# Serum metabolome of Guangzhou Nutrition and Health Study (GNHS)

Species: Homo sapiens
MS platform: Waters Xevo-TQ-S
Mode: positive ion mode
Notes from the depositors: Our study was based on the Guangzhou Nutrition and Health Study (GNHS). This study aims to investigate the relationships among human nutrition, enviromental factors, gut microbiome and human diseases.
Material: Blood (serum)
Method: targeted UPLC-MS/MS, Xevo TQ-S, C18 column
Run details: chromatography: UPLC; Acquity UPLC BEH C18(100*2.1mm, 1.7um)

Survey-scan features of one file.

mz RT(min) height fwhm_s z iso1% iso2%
131.900 5.04 2.3e4 3 - - -
560.200 5.05 3.1e3 1 - - -
287.800 5.09 3.8e3 3 - - -
546.200 5.09 4.4e5 3 - - -
381.200 5.17 1.8e6 3 - - -
131.900 5.17 2.2e4 2 - - -
560.200 5.26 3.5e4 4 - - -
384.200 5.27 1.1e7 4 - - -
546.200 5.28 5.5e3 2 - - -
446.200 5.28 4.0e3 2 - - -
343.100 5.33 5.8e3 1 - - -
131.900 5.37 1.5e4 4 - - -
446.200 5.38 3.8e3 2 - - -
287.800 5.41 6.4e3 3 - - -
560.200 5.50 4.1e4 2 - - -
384.200 5.53 1.7e5 3 - - -
131.900 5.55 1.8e3 2 - - -
287.800 5.62 9.0e3 2 - - -
446.200 5.62 5.2e4 3 - - -
315.100 5.64 2.1e5 3 - - -
131.900 5.64 1.0e4 3 - - -
405.100 5.67 9.3e5 3 - - -
384.200 5.69 4.4e4 4 - - -
131.900 5.70 1.5e4 3 - - -
446.200 5.77 1.2e3 2 - - -
343.100 5.78 3.1e3 2 - - -
287.800 5.80 4.0e4 2 - - -
384.200 5.91 6.5e3 4 - - -
